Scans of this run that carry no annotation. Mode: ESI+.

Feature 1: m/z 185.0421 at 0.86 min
102.0925:384 114.9727:274 116.9715:417 125.0964:307 141.0935:329 148.9760:230 150.9636:154 159.9688:220 166.0915:263 166.9550:165 167.0656:318 167.1094:395 168.1020:220 180.0127:395 185.0408:999

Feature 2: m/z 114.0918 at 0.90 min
85.0612:186 114.0914:999

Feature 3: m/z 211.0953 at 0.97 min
95.0490:154 105.0326:223 135.0774:269 141.1219:92 149.0555:200 149.0928:100 152.0619:184 152.1307:115 175.0562:184 193.1149:261 193.1453:131 195.1084:161 206.0535:254 211.0938:999

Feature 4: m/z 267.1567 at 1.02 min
115.1159:268 135.1145:187 139.1089:232 143.1139:241 173.0962:232 185.1361:170 205.0685:205 221.0268:98 221.0771:294 248.0557:178 249.0699:170 249.1445:250 250.1931:196 267.1552:999

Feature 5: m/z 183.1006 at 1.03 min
81.0720:174 85.0685:189 95.0470:212 95.0878:250 97.0632:106 100.0504:136 108.9675:151 121.0644:235 123.0357:151 131.0822:129 140.0333:136 141.9596:220 143.0684:220 156.1358:166 159.9692:204 160.0191:151 167.0661:235 183.1011:999

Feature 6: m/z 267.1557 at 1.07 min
123.0357:116 134.0585:82 136.0697:136 141.0887:211 183.1443:211 207.1382:238 248.1590:41 249.1104:116 251.2429:163 264.9185:95 267.1557:999

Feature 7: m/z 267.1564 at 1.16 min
99.0432:207 117.0556:189 129.0520:288 135.0798:135 136.0750:261 153.0533:162 167.0710:171 179.1216:216 180.1064:207 197.1165:144 202.8871:54 207.0726:171 207.1471:207 255.0550:171 267.1551:999

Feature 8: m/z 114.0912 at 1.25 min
97.0630:144 114.0894:999

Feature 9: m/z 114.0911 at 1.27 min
113.0588:114 113.9627:163 114.0244:139 114.0913:999

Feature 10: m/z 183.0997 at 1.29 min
95.0530:50 106.9647:46 109.0655:50 123.1178:42 125.0588:42 125.0989:28 138.9963:31 139.0715:25 141.9598:36 155.0679:36 159.0662:42 159.9685:73 160.0321:27 164.9912:31 165.0940:40 167.1062:53 177.9921:35 183.0991:999

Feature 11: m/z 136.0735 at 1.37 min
125.0186:230 136.0739:999

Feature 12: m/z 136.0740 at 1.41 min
109.0570:137 117.0901:157 136.0738:999

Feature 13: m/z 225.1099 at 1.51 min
114.0906:211 147.1175:229 159.9738:156 169.1286:293 191.1094:165 197.0156:183 207.0608:247 208.9853:128 209.0832:229 209.1471:266 225.1108:999

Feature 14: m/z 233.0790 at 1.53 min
102.0483:137 107.0531:162 123.0733:119 133.0459:262 150.0889:187 155.1073:106 177.1280:237 197.1163:137 199.1317:131 199.1654:100 207.0322:125 215.0835:144 216.1333:181 217.0800:231 217.1114:175 233.0754:999

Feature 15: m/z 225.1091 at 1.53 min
99.0430:330 108.8948:122 114.0946:226 127.1114:252 135.0819:209 141.9558:122 149.0976:252 183.0284:174 183.0985:156 200.9710:304 203.0571:139 207.0666:252 207.1325:426 209.1465:156 225.1098:999

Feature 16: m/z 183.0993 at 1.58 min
85.0685:55 95.0489:53 113.9648:51 123.0820:71 134.0307:69 141.9593:115 148.0246:82 154.9881:55 159.9677:186 162.0103:49 165.0663:62 165.0946:75 165.1354:51 167.0681:78 167.1067:93 177.9849:51 181.0427:73 183.0990:999

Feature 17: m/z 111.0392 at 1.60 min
91.0591:414 99.5291:999

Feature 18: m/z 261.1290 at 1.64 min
132.1058:149 134.9894:119 185.0358:70 196.9962:169 209.0833:169 211.0952:164 213.8121:129 227.0688:149 227.0928:104 243.0346:144 243.1154:99 245.0755:129 245.1815:124 261.1285:999

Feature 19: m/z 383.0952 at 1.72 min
207.0695:230 221.0436:128 223.0891:205 225.1095:470 247.0435:222 281.0294:154 295.0479:162 299.1740:205 304.0887:162 325.1277:171 329.1257:333 337.0855:222 342.1243:179 355.1831:120 365.2101:256 379.2720:102 381.1048:171 383.0975:999

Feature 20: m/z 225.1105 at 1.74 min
109.0985:89 125.0230:150 127.1159:122 139.0806:169 141.0959:103 143.1066:117 146.1361:28 161.1346:122 166.1352:108 169.1235:117 195.0221:52 206.1421:113 207.1354:89 210.0375:122 225.1115:999

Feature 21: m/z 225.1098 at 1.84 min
91.0573:147 95.0840:104 109.0632:117 133.0965:99 149.1220:99 153.9587:104 163.1150:147 171.1184:82 183.1013:99 184.1753:112 189.0777:121 200.9993:87 201.9689:99 207.0695:121 207.1430:143 208.1369:108 209.1540:242 225.1115:999

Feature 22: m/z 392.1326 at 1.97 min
124.0516:189 147.0376:166 151.0383:400 152.0419:150 181.0480:178 187.0373:172 188.1201:166 189.0472:172 194.0496:150 203.1305:183 223.0916:350 225.1043:216 244.0753:183 303.0504:300 303.0830:999 303.1824:200 307.1693:172 348.1467:222

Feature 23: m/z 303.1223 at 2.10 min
84.0814:120 137.0599:999 137.0937:167 138.0652:245 151.0386:136 161.0764:132 167.0718:124 181.0654:144 182.0678:132 202.0649:124 219.0472:124 241.0935:187 243.0872:183 269.1393:128 286.1670:132 287.1245:163 301.0885:128 303.1253:229

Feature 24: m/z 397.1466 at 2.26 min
167.0707:521 184.0728:181 185.0481:362 185.0820:442 205.0885:203 207.1012:174 209.0799:565 210.0665:261 215.1509:232 234.0965:174 237.1086:174 291.1003:181 305.1665:174 323.9871:224 331.0980:166 351.1863:188 363.1695:224 397.1468:999

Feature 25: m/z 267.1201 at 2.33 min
91.0517:188 101.0611:263 121.1020:218 123.1177:195 125.0966:210 139.0902:203 143.1068:240 167.0737:225 169.1160:180 187.1033:240 207.1042:210 233.2017:240 239.0742:315 249.0812:225 251.0982:180 251.2055:210 256.0834:255 267.1223:999

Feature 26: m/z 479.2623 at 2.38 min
135.0888:189 165.0920:162 197.0909:162 211.0747:178 215.1359:151 251.1267:999 253.1508:162 265.0837:162 273.1101:173 281.1299:167 295.0545:167 301.1091:162 304.1023:221 315.1895:162 323.1339:189 324.1442:167 329.0857:162 477.1373:162

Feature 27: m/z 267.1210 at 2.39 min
85.0631:76 128.0719:83 147.0789:61 147.1127:73 153.0556:71 158.0753:61 203.0855:73 204.1170:59 209.1207:57 221.0533:57 221.1510:92 231.1380:90 249.0641:59 249.1156:137 249.1514:57 250.1236:57 254.9243:66 267.1222:999

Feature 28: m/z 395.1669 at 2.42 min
112.0827:67 127.0664:82 133.0918:121 147.0837:94 167.0701:215 209.0779:999 209.1292:67 212.0944:73 213.0874:91 232.0652:79 235.0997:82 237.1101:100 244.1191:67 249.0664:106 274.0819:100 289.0512:88 321.1609:91 375.1564:85

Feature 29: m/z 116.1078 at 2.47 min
97.0651:140 100.0384:210 116.1041:999

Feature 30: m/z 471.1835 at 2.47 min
105.0677:224 175.0270:224 197.0518:170 225.1161:204 229.0473:177 235.0814:177 259.0840:190 267.1466:190 281.0992:204 283.1582:374 299.0910:184 309.1062:177 327.1773:177 353.7167:177 386.0499:177 453.1035:190 469.2732:184 471.1830:999

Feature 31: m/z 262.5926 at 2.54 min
85.0631:321 95.0491:293 110.9787:284 116.9802:293 121.1037:999 140.1066:330 151.1106:394 157.1079:302 159.1053:367 181.1215:550 181.1422:367 183.0987:293 189.0970:339 193.0914:449 201.0051:403 210.1617:302 227.1271:477 251.0902:339

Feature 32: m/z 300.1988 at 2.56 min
102.0904:999 149.0596:598 154.0896:273 173.0989:632 187.0773:367 191.0818:299 191.1070:658 193.1380:546 202.0836:307 203.0721:435 204.0742:273 216.1229:444 221.1153:273 241.1010:273 244.1222:307 245.1191:452 286.1670:299 298.1738:401

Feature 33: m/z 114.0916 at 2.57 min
113.0547:134 113.0695:129 114.0910:999 114.1159:120 114.1435:98

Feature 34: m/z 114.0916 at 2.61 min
113.9436:101 114.0914:999 114.1138:166

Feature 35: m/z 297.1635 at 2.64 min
107.0525:864 111.0794:491 114.0947:660 129.0655:626 149.0603:525 177.0891:694 177.1546:542 195.0872:576 200.1617:542 207.0925:999 211.0767:711 226.0796:542 227.0898:643 237.1134:508 247.0592:559 267.0866:508 279.1420:847 279.3094:525

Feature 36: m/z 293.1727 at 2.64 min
116.9866:749 124.1073:832 127.1092:805 177.0857:777 181.0885:694 201.1123:805 216.1217:666 221.0474:888 229.0296:888 230.1611:777 231.1290:666 233.0768:694 234.1116:860 256.0672:860 257.1393:694 267.1372:832 269.0730:999 277.1237:971

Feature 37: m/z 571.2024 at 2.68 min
181.0500:999 182.0516:147 199.0582:178 227.0043:70 239.0931:59 253.1102:117 257.1385:63 267.1563:181 268.1621:70 295.1143:65 309.1655:61 319.1200:112 323.1480:101 325.0891:77 325.1604:100 337.1238:75 343.0995:240 535.1771:78

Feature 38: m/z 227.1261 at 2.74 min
91.0651:85 99.0867:69 109.1089:69 123.0800:80 125.0921:88 133.1034:69 139.0924:69 149.0467:80 151.1082:88 163.0312:80 167.0713:72 167.1044:147 171.0976:72 191.1466:88 209.0776:85 209.1523:136 210.1575:75 227.1260:999

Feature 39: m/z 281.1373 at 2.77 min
87.0435:120 101.0607:221 123.0448:216 127.0532:130 165.0898:135 166.0790:166 185.9881:130 191.0630:125 199.0899:130 221.0092:181 223.0627:135 245.1360:146 247.1294:151 262.0969:125 263.1037:135 263.1619:206 271.1331:191 281.1341:999

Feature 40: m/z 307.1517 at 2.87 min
116.9845:166 135.0913:202 142.0272:196 177.0937:178 181.0505:291 183.1040:166 189.1326:202 196.9655:184 209.0431:190 234.0812:214 246.7714:178 251.0475:196 265.0582:226 270.1402:202 273.1862:262 289.1689:172 300.0842:178 307.1504:999

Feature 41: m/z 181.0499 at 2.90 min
95.0466:205 97.0278:217 97.0632:187 101.0228:169 110.0365:169 121.1012:349 123.0843:126 130.9865:150 136.0488:175 142.0246:156 153.0506:132 154.1242:156 155.1147:156 157.9751:144 163.1327:199 169.0612:150 178.0143:132 181.0471:999

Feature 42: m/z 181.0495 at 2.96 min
81.0721:169 95.0860:242 107.0491:169 123.0823:193 124.0563:274 125.0543:234 125.0979:201 130.0584:242 133.9549:226 151.0691:266 160.0622:234 162.0107:274 163.1152:387 165.0616:250 165.0912:218 171.0690:226 173.0622:354 181.0520:999

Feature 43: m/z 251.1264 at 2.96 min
83.0820:809 93.0656:666 94.0673:809 107.0882:642 113.0586:738 135.0821:951 141.0795:761 153.0943:975 166.1225:595 169.1222:809 178.0730:642 188.0687:666 194.0640:999 207.0840:951 223.0890:595 233.0779:761 233.1210:619 234.0569:785

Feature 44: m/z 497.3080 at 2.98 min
133.0644:53 167.0221:77 171.1003:66 181.0470:73 251.1256:102 252.0741:57 253.1421:287 254.1406:93 254.1748:99 260.1273:59 262.0162:60 267.1577:999 268.1607:183 282.1026:66 319.1518:59 323.6753:57 404.1035:70 495.1532:77

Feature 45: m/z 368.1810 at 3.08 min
139.1138:265 149.1369:265 163.1473:386 191.1442:325 206.0740:235 209.1570:303 211.1391:227 218.1272:590 220.0926:280 227.1293:242 236.1397:999 237.1443:363 309.1542:280 330.2041:235 331.1529:250 333.0582:250 366.2134:235 368.1850:522

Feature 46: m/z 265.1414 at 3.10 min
105.0619:57 114.0438:54 130.0767:52 139.1067:55 145.0653:94 157.0657:65 173.0602:110 177.1362:78 190.0638:75 205.0863:243 206.1138:62 209.1183:149 217.0889:144 220.1722:60 235.1046:135 246.1214:63 249.1480:115 265.1415:999

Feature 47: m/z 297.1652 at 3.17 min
107.0500:405 113.0613:259 132.0533:189 139.0973:189 147.0889:189 157.0882:196 157.1057:196 183.1016:238 187.1199:196 193.1252:196 211.1332:203 237.1138:280 249.1267:251 251.0888:230 261.1403:210 279.1555:238 281.1744:203 297.1672:999

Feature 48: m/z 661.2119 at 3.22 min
177.0571:336 181.0519:999 199.0643:302 263.1515:269 275.0882:302 308.1440:319 325.0985:336 335.1845:974 336.1912:437 343.1013:353 349.1913:361 351.1789:462 353.1813:311 365.1903:269 366.2019:269 377.1607:327 423.6903:285 451.2317:294

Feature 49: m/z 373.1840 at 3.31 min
99.0431:51 121.0755:51 133.1447:57 143.0709:51 145.0500:59 184.1213:51 195.0750:65 200.1363:46 201.0953:46 215.1011:51 215.1245:51 220.0538:59 223.1367:46 279.0199:60 322.1898:55 337.2391:49 360.0866:54 373.1833:999

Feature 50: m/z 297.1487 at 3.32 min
127.0619:393 127.1113:630 133.0654:607 145.0643:428 163.1123:416 171.0906:511 175.1430:500 199.0759:595 211.0735:690 222.0520:416 223.0711:416 225.0905:440 261.1847:690 279.1368:999 280.1985:440 286.0686:488 295.1578:500 295.1865:464

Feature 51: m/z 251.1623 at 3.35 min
113.0949:174 127.0821:106 135.0772:102 145.0787:121 157.1127:151 159.1135:129 173.0959:121 175.1114:98 181.1017:98 212.0886:110 216.1361:117 220.0830:114 226.1542:117 233.0695:106 233.1617:140 234.1510:98 235.2066:114 251.1628:999

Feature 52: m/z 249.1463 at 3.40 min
117.0922:85 133.0690:81 149.0199:98 161.0260:171 164.0524:205 168.1021:132 185.0413:55 189.0969:98 191.0628:132 191.1041:94 215.1129:111 217.0684:68 228.0993:60 230.0706:115 232.0048:128 245.1130:124 246.1305:107 249.1445:999

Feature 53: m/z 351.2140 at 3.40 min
97.0652:131 140.0853:135 161.0943:126 175.1116:164 179.1082:177 192.0884:122 213.1836:114 221.0830:152 222.1087:118 231.1684:152 238.1265:139 262.1159:118 277.1015:160 333.1731:114 341.6825:169 349.1624:181 349.1988:232 351.2121:999

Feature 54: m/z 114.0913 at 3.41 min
113.0717:169 113.6485:58 114.0916:999

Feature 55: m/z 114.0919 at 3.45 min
96.0828:152 114.0920:999

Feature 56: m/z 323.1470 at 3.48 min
99.0490:174 121.0623:203 137.0611:227 137.0938:174 141.0888:209 153.0925:168 165.0895:185 185.0953:155 193.0691:239 197.0939:191 214.1208:168 225.1522:161 242.1412:197 280.0720:251 289.1711:197 306.2107:221 307.1990:281 323.1438:999

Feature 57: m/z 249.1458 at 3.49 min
113.0654:442 117.0901:311 134.0978:344 151.1033:442 152.0546:377 165.0487:409 167.0349:426 173.0202:459 190.9142:278 191.1096:426 203.0856:508 203.1197:360 205.0314:295 209.0776:524 219.0328:606 231.1337:999 232.1444:459 238.1050:426

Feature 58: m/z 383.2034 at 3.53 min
97.0652:295 120.0915:374 123.0411:374 143.1096:287 175.1222:269 181.0993:269 193.1606:278 223.0892:391 229.1140:356 277.1172:287 308.0712:278 316.1701:365 335.2819:269 365.1941:330 381.1128:287 381.1740:521 381.2214:521 383.2072:999

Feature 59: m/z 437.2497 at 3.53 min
83.0910:315 111.0815:283 121.0098:244 126.0472:268 167.0709:252 173.0647:260 213.1488:244 231.1199:260 283.0812:362 345.0739:275 355.1935:260 358.2412:260 384.2371:252 417.2158:385 421.1411:275 435.2400:448 435.2737:559 437.2492:999

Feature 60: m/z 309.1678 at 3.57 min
105.0370:209 122.1073:234 127.0743:278 137.1052:221 141.1216:190 151.1158:215 164.1158:177 173.1534:272 195.0935:196 203.1034:183 205.1564:190 207.0633:177 231.1254:183 258.9555:183 275.1986:183 291.1265:202 293.0981:190 309.1655:999

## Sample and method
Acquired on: maXis
Method: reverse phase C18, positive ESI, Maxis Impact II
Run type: blank
Project: Lululemon clothes study
Tags: clothes, beauty
